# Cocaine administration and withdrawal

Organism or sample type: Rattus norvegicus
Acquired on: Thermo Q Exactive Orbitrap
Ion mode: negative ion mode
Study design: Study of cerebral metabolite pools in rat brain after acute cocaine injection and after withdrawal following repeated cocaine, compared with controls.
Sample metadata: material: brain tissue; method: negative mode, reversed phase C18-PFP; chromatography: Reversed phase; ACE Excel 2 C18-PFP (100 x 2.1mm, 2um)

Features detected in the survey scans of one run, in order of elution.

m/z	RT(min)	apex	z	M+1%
420.7	5.99	9.1e5	1	24
317.2	5.99	3.0e5	1	22
299.3	5.99	1.1e5	1	19
886.2	5.99	1.0e5	-	-
831.7	5.99	7.0e4	-	-
517.5	5.99	5.3e4	-	-
355.4	6.00	1.2e5	1	35
408.4	6.00	1.1e5	-	-
859.5	6.00	7.0e4	-	-
566.3	6.01	8.6e4	1	40
417.3	6.01	5.9e4	-	-
596.0	6.02	7.8e5	1	29
582.1	6.02	7.4e5	1	29
595.4	6.02	1.4e5	-	-
435.3	6.02	9.5e4	-	-
665.7	6.02	7.3e4	1	48
603.9	6.02	4.9e4	1	42
395.5	6.03	1.3e5	-	-
279.3	6.03	4.4e6	1	19
396.7	6.03	2.2e6	1	17
352.9	6.03	1.5e6	1	22
352.1	6.03	1.5e5	-	-
370.9	6.03	8.9e4	-	-
858.5	6.03	7.1e4	-	-
759.6	6.03	6.0e4	1	59
325.4	6.06	1.4e5	1	21
832.6	6.06	5.3e4	-	-
860.4	6.07	6.6e4	-	-
417.2	6.08	5.6e5	1	32
446.6	6.08	1.7e5	1	24
329.3	6.08	1.6e5	-	-
403.0	6.08	1.2e5	1	40
343.3	6.08	5.1e4	-	-
647.7	6.09	1.0e5	1	39
888.2	6.10	1.5e5	-	-
351.4	6.11	7.0e4	-	-
267.3	6.11	6.5e4	1	15
887.2	6.13	1.3e5	-	-
664.7	6.13	1.0e5	-	-
861.3	6.13	7.8e4	-	-
848.3	6.13	6.4e4	-	-
925.2	6.14	1.1e5	1	37
891.2	6.16	4.8e4	1	63
873.3	6.18	3.1e5	-	-
646.7	6.18	2.1e5	-	-
305.3	6.18	1.8e5	1	19
409.4	6.18	1.7e5	1	30
422.8	6.18	7.0e4	1	33
378.8	6.18	6.2e4	1	28
393.4	6.18	6.2e4	1	26
862.3	6.19	6.7e4	-	-
824.6	6.19	5.0e4	1	54
875.3	6.20	1.6e5	1	61
863.5	6.20	8.3e4	1	30
874.3	6.22	2.9e5	-	-
847.4	6.22	8.3e4	-	-
281.3	6.24	2.6e5	1	20
398.8	6.25	1.2e5	-	-
354.9	6.25	6.6e4	1	35
895.0	6.25	5.0e4	-	-
